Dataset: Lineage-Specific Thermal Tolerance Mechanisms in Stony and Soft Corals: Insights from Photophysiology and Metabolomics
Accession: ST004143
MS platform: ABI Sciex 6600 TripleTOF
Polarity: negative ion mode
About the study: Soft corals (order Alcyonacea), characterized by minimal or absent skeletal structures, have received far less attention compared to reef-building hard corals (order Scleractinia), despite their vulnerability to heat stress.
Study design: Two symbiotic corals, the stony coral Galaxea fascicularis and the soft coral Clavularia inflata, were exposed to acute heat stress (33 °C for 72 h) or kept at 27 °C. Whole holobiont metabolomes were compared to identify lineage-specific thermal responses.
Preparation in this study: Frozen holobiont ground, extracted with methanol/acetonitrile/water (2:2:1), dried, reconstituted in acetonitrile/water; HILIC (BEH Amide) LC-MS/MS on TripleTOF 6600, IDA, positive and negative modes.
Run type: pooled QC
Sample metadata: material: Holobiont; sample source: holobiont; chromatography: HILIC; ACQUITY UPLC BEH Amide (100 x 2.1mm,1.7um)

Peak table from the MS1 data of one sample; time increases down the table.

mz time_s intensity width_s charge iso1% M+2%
223.036 115 1.4e6 42 - - -
413.158 115 1.2e6 20 - - -
179.046 115 1.2e6 15 - - -
313.104 115 1.1e6 13 - - -
260.942 115 8.4e5 11 - - -
152.986 116 1.3e7 7 - - -
292.913 116 1.0e7 17 - - -
337.899 116 8.3e6 17 - - -
289.913 116 6.2e6 16 - - -
337.239 116 5.7e6 4 - - -
307.191 116 4.8e6 7 - - -
280.058 116 4.4e6 13 - - -
269.981 116 4.3e6 8 - - -
267.982 116 4.2e6 7 - - -
335.223 116 3.2e6 7 - - -
517.305 116 2.8e6 7 - - -
403.262 116 2.7e6 6 - - -
796.632 116 2.5e6 5 1 59 -
378.094 116 2.1e6 10 - - -
306.082 116 2.0e6 13 - - -
223.073 116 1.9e6 57 - - -
260.041 116 1.9e6 6 - - -
260.078 116 1.9e6 59 - - -
692.459 116 1.8e6 7 - - -
319.228 116 1.8e6 3 - - -
234.062 116 1.6e6 11 - - -
290.088 116 1.5e6 19 - - -
212.956 116 1.3e6 8 - - -
98.956 116 9.6e5 5 - - -
149.011 116 9.2e5 38 - - -
73.029 116 1.2e7 5 - - -
294.910 116 1.1e7 15 - - -
365.197 116 4.7e6 11 - - -
872.610 116 3.6e6 7 1 55 -
207.051 116 2.8e6 10 - - -
497.149 116 2.4e6 5 - - -
432.108 116 2.2e6 16 - - -
588.449 116 2.0e6 6 - - -
818.593 116 1.6e6 6 - - -
180.067 116 1.4e6 7 - - -
491.290 116 1.3e6 5 - - -
311.223 116 1.0e6 5 - - -
238.073 116 9.6e5 5 - - -
97.029 117 1.4e7 6 - - -
494.240 117 5.8e6 3 - - -
181.062 117 3.2e6 11 - - -
637.429 117 2.4e6 9 - - -
181.041 117 2.2e6 6 - - -
80.965 117 1.9e6 24 - - -
594.342 117 1.8e6 9 - - -
97.948 117 1.7e6 6 - - -
235.057 117 1.5e6 8 - - -
254.104 117 1.4e6 30 - - -
588.205 117 1.3e6 9 - - -
99.045 117 1.3e6 11 - - -
287.165 118 1.5e7 3 1 24 -
694.220 118 1.2e7 5 1 31 17
89.024 118 9.2e6 12 - - -
284.045 118 6.3e6 12 - - -
208.062 118 5.2e6 36 - - -
243.175 118 4.7e6 3 - - -
355.115 118 4.6e6 9 - - -
768.600 118 4.5e6 7 1 48 -
323.186 118 3.7e6 9 - - -
1088.364 118 3.0e6 5 1 50 -
259.170 118 3.0e6 5 - - -
331.191 118 2.4e6 8 - - -
303.160 118 2.0e6 9 - - -
535.305 118 2.0e6 19 - - -
327.218 118 1.9e6 6 - - -
492.225 118 1.6e6 3 - - -
533.372 118 1.6e6 3 - - -
277.068 118 1.5e6 10 - - -
137.999 118 1.4e6 5 - - -
405.152 118 1.4e6 6 - - -
241.160 118 1.4e6 4 - - -
407.281 118 1.3e6 5 - - -
350.205 118 1.3e6 11 - - -
702.274 118 1.2e6 9 - - -
308.195 118 1.2e6 3 - - -
297.244 118 1.2e6 11 - - -
265.083 118 1.1e6 29 - - -
79.957 118 7.7e6 6 - - -
891.292 118 6.8e6 5 1 29 28
125.024 118 6.5e6 12 - - -
664.428 118 6.3e6 7 1 51 -
610.409 118 4.5e6 8 1 34 46
265.056 118 4.2e6 9 - - -
127.015 118 3.0e6 5 - - -
226.037 118 2.3e6 11 - - -
186.031 118 1.8e6 29 - - -
126.020 118 1.8e6 22 - - -
209.118 118 1.7e6 3 - - -
295.228 118 1.5e6 10 - - -
278.047 118 1.4e6 5 - - -
538.267 118 1.2e6 10 - - -
215.056 118 1.1e6 10 - - -
832.570 118 1.0e6 3 - - -
351.218 119 1.1e7 7 1 19 -
437.375 119 7.2e6 6 1 25 -
464.386 119 6.0e6 6 1 31 -
754.584 119 1.9e6 3 - - -
781.279 119 1.6e6 20 - - -
136.015 119 1.5e6 95 - - -
208.046 119 1.5e6 9 - - -
656.231 119 1.4e6 16 - - -
148.052 119 1.3e6 29 - - -
767.263 119 1.2e6 9 - - -
330.083 119 1.1e6 15 - - -
119.976 120 6.9e6 13 - - -
95.014 120 5.2e6 12 - - -
325.202 120 3.8e6 9 - - -
251.067 120 3.2e6 36 - - -
540.283 120 2.6e6 14 - - -
596.394 120 2.0e6 4 - - -
211.098 120 1.8e6 5 - - -
519.358 120 1.3e6 4 - - -
371.109 120 1.2e6 14 - - -
337.104 120 1.2e6 18 - - -
653.450 120 1.1e6 3 - - -
207.041 120 1.0e6 5 - - -
131.035 120 1.2e7 11 - - -
256.086 120 1.1e7 8 - - -
830.563 120 6.7e6 6 1 56 -
349.202 120 6.1e6 11 - - -
231.087 120 4.6e6 9 - - -
323.099 120 3.7e6 11 - - -
115.040 120 3.0e6 15 - - -
259.061 120 2.7e6 10 - - -
271.228 120 2.6e6 21 - - -
240.088 120 1.8e6 18 - - -
263.114 120 1.7e6 12 - - -
816.548 120 1.7e6 5 - - -
740.568 120 1.6e6 6 - - -
688.258 120 1.5e6 14 - - -
272.078 120 1.2e6 13 - - -
183.048 120 9.8e5 7 - - -
180.067 120 9.1e5 3 - - -
73.029 121 1.5e7 7 - - -
431.167 121 1.2e7 9 1 22 -
239.071 121 1.0e7 9 - - -
582.378 121 8.8e6 5 1 39 36
269.212 121 7.0e6 14 1 21 22
83.014 121 6.5e6 11 - - -
160.038 121 5.9e6 11 - - -
85.029 121 5.9e6 16 - - -
202.072 121 4.7e6 7 - - -
392.146 121 4.0e6 15 1 21 -
273.073 121 3.9e6 9 - - -
635.221 121 3.5e6 19 1 48 -
347.186 121 3.3e6 15 - - -
450.370 121 3.0e6 7 - - -
423.359 121 2.9e6 7 - - -
321.171 121 2.3e6 8 - - -
309.058 121 2.1e6 12 - - -
245.067 121 1.8e6 7 - - -
458.276 121 1.5e6 11 - - -
399.105 121 1.1e6 4 - - -
625.419 121 9.3e5 5 - - -
478.331 122 7.5e6 7 1 35 -
609.397 122 5.3e6 5 - - -
275.077 122 3.9e6 11 - - -
367.213 122 2.6e6 14 - - -
570.402 122 2.3e6 3 - - -
288.109 122 2.1e6 8 - - -
620.232 122 2.0e6 8 - - -
642.389 122 1.8e6 5 - - -
88.004 122 1.5e6 43 - - -
334.211 122 1.5e6 11 - - -
353.099 122 1.4e6 20 - - -
162.056 122 1.3e6 19 - - -
268.086 122 1.2e6 4 - - -
110.940 122 1.2e6 31 - - -
391.136 122 1.2e6 9 - - -
636.397 122 1.1e6 5 - - -
179.046 122 8.6e5 15 - - -
712.537 122 1.2e7 5 1 45 13
216.006 122 1.2e7 18 - - -
409.343 122 6.5e6 7 1 35 -
619.373 122 5.1e6 12 1 38 -
315.197 122 4.9e6 6 1 23 -
358.162 122 4.7e6 11 - - -
132.045 122 4.4e6 18 - - -
177.040 122 3.1e6 13 - - -
589.407 122 2.8e6 4 - - -
544.386 122 2.2e6 4 - - -
233.118 122 2.2e6 4 - - -
342.167 122 1.9e6 10 - - -
169.087 122 1.9e6 10 - - -
681.263 122 1.9e6 7 - - -
189.129 122 1.6e6 3 - - -
213.113 122 1.4e6 11 - - -
642.216 122 1.4e6 38 - - -
766.539 122 1.2e6 12 - - -
694.406 122 9.9e5 4 - - -
783.538 122 9.2e5 10 - - -
195.103 123 6.2e6 5 - - -
436.355 123 5.3e6 8 1 30 -
214.018 123 3.8e6 14 - - -
393.192 123 2.1e6 13 - - -
279.160 123 1.5e6 3 - - -
84.009 123 1.5e6 24 - - -
464.315 123 1.5e6 3 - - -
161.036 123 1.3e6 28 - - -
200.068 123 1.3e6 16 - - -
767.264 123 1.2e6 22 - - -
216.981 123 1.1e6 22 - - -
525.192 123 9.9e5 7 - - -
96.977 124 4.6e6 14 - - -
248.582 124 3.5e6 7 - - -
491.326 124 3.4e6 7 - - -
460.320 124 3.1e6 5 - - -
421.273 124 2.5e6 9 - - -
197.013 124 1.8e6 16 - - -
86.001 124 1.4e6 39 - - -
491.178 124 1.3e6 20 - - -
195.025 124 1.3e6 17 - - -
341.063 124 1.2e6 5 - - -
103.015 124 1.4e7 39 - - -
200.986 124 7.4e6 18 - - -
216.998 124 6.3e6 16 - - -
135.045 124 3.5e6 18 - - -
492.310 124 2.2e6 10 - - -
121.030 124 2.2e6 16 - - -
488.333 124 1.5e6 5 - - -
181.051 124 1.4e6 24 - - -
243.197 124 1.2e6 21 - - -
255.088 124 1.1e6 12 - - -
334.105 124 1.1e6 36 - - -
290.078 124 9.1e5 6 - - -
134.895 124 8.8e5 5 - - -
150.032 124 8.2e5 13 - - -
274.003 125 1.4e7 20 1 12 -
518.370 125 9.4e6 5 1 35 -
230.997 125 5.2e6 20 - - -
150.056 125 4.5e6 21 - - -
196.061 125 3.4e6 19 - - -
339.120 125 2.1e6 26 - - -
485.178 125 2.1e6 13 - - -
136.943 125 1.9e6 29 - - -
538.212 125 1.9e6 17 - - -
157.087 125 1.4e6 14 - - -
355.191 125 1.2e6 13 - - -
477.310 125 1.2e6 8 - - -
234.041 125 1.1e6 38 - - -
381.228 125 1.0e6 4 - - -
363.180 126 1.7e6 17 - - -
497.167 126 1.3e6 7 - - -
112.004 126 1.2e6 15 - - -
953.528 126 8.7e5 14 - - -
202.036 126 8.1e5 11 - - -
129.019 126 6.4e6 19 - - -
183.041 126 2.1e6 7 - - -
165.056 126 1.4e6 18 - - -
523.255 126 1.4e6 15 - - -
153.031 126 1.3e6 18 - - -
478.294 126 1.1e6 5 - - -
234.016 126 9.8e5 15 - - -
137.995 126 8.9e5 18 - - -
157.062 127 1.4e7 5 - - -
245.041 127 2.9e6 5 - - -
241.072 127 2.8e6 10 - - -
127.051 127 2.5e6 6 - - -
154.015 127 2.4e6 5 - - -
308.037 127 2.2e6 5 - - -
541.386 127 2.2e6 9 - - -
168.014 127 1.6e6 18 - - -
147.031 127 9.5e5 17 - - -
126.020 127 9.5e5 15 - - -
167.071 127 8.9e5 7 - - -
405.040 128 7.4e6 19 1 22 -
247.008 128 2.9e6 17 - - -
341.029 128 2.2e6 5 - - -
128.035 128 1.1e6 32 - - -
160.033 128 1.0e6 13 - - -
515.362 128 9.9e5 5 - - -
822.622 128 8.6e5 11 - - -
417.152 128 7.9e5 9 - - -
247.073 128 6.9e5 7 - - -
1017.526 128 6.9e5 4 - - -
246.016 128 5.0e6 15 - - -
194.032 128 1.5e6 19 - - -
371.110 128 8.9e5 4 - - -
189.060 128 8.7e5 7 - - -
812.581 128 8.4e5 9 - - -
189.006 128 6.5e5 13 - - -
620.430 128 6.5e5 5 - - -
380.110 129 3.8e6 36 1 18 -
377.120 129 1.5e6 11 - - -
373.115 129 1.2e6 20 - - -
498.198 129 1.2e6 13 - - -
124.999 129 1.1e6 42 - - -
173.047 129 8.1e5 5 - - -
164.047 129 7.8e5 7 - - -
328.152 129 7.7e5 9 - - -
94.013 129 7.1e5 5 - - -
148.015 129 6.9e5 9 - - -
160.052 129 6.9e5 6 - - -
146.036 129 6.6e5 8 - - -
178.062 130 3.7e6 18 - - -
151.051 130 2.2e6 26 - - -
409.043 130 1.9e6 17 - - -
167.021 130 1.6e6 17 - - -
263.023 130 1.4e6 19 - - -
80.034 130 1.0e6 30 - - -
170.011 130 7.1e5 6 - - -
233.013 130 4.3e6 20 - - -
814.606 130 2.7e6 5 1 49 -
694.530 130 1.8e6 6 - - -
260.023 130 1.5e6 16 - - -
886.618 130 9.4e5 7 - - -
997.556 131 3.8e6 7 1 66 31
280.083 131 2.4e6 13 - - -
145.015 131 9.8e5 21 - - -
97.004 131 8.6e5 20 - - -
653.503 131 4.2e6 5 1 40 -
188.398 131 2.2e6 32 - - -
294.120 131 1.4e6 7 - - -
320.052 131 1.3e6 9 - - -
148.040 131 7.9e5 3 - - -
1069.556 132 9.0e6 17 1 68 31
408.039 132 9.0e6 19 - - -
487.331 132 7.3e6 5 1 27 -
342.034 132 2.6e6 10 - - -
400.102 132 1.9e6 3 - - -
240.019 132 1.5e6 22 - - -
801.212 132 1.5e6 3 - - -
513.355 132 1.4e6 12 - - -
969.525 132 1.3e6 7 1 66 -
281.249 132 1.1e6 11 - - -
399.104 132 1.1e6 7 - - -
208.048 132 1.0e6 10 - - -
558.365 132 8.0e5 3 - - -
309.134 133 6.1e6 20 - - -
205.062 133 4.0e6 13 - - -
460.320 133 3.7e6 5 1 36 -
666.498 133 2.2e6 5 1 40 -
172.007 133 1.3e6 4 - - -
96.045 133 1.1e6 40 - - -
254.055 133 9.8e5 7 - - -
401.100 133 9.4e5 3 - - -
784.513 133 9.1e5 13 - - -
211.098 133 9.0e5 17 - - -
159.020 133 9.0e5 8 - - -
126.031 133 8.9e5 13 - - -
279.066 133 3.6e6 21 - - -
499.339 133 1.1e6 5 - - -
152.047 133 9.2e5 25 - - -
418.021 133 8.5e5 6 - - -
117.029 133 7.9e5 11 - - -
669.412 133 7.5e5 4 - - -
164.002 134 2.6e6 9 - - -
72.993 134 2.4e6 49 - - -
94.005 134 1.1e6 41 - - -
117.046 134 1.0e6 34 - - -
158.036 134 9.6e5 9 - - -
83.001 134 6.8e5 11 - - -
174.020 134 6.4e5 7 - - -
86.008 135 3.0e6 44 - - -
203.083 135 2.1e6 11 - - -
491.222 135 1.2e6 15 - - -
857.605 135 1.0e6 10 - - -
758.543 135 9.3e5 3 - - -
98.976 135 8.3e5 19 - - -
493.190 135 8.3e5 7 - - -
155.071 135 6.7e5 7 - - -
132.082 135 8.0e6 11 1 11 -
97.041 135 1.8e6 38 - - -
133.041 135 1.0e6 40 - - -
94.013 135 7.8e5 11 - - -
176.072 136 3.1e6 11 - - -
798.611 136 1.5e6 5 - - -
242.176 136 1.4e6 16 - - -
359.099 136 1.3e6 13 - - -
142.051 136 9.4e5 20 - - -
304.812 136 8.9e5 21 - - -
190.018 137 4.6e6 8 - - -
331.115 137 2.9e6 7 - - -
85.001 137 1.1e6 35 - - -
224.093 137 9.1e5 7 - - -
344.146 137 8.9e5 7 - - -
155.083 137 7.9e5 7 - - -
139.015 137 6.2e5 12 - - -
214.072 137 4.7e6 31 - - -
330.083 137 4.7e6 7 - - -
130.041 137 4.5e6 63 - - -
224.068 137 3.5e6 20 - - -
312.073 137 3.4e6 7 - - -
936.576 137 2.8e6 3 1 49 -
222.041 137 1.3e6 7 - - -
240.051 137 1.1e6 9 - - -
183.103 138 9.1e6 15 1 14 -
527.370 138 2.3e6 4 - - -
862.540 138 2.2e6 3 - - -
919.561 138 2.1e6 3 1 53 -
225.077 138 1.2e6 6 - - -
508.413 138 1.2e6 6 - - -
637.288 138 1.1e6 5 - - -
1043.540 138 1.1e6 5 1 70 -
628.288 138 1.0e6 6 - - -
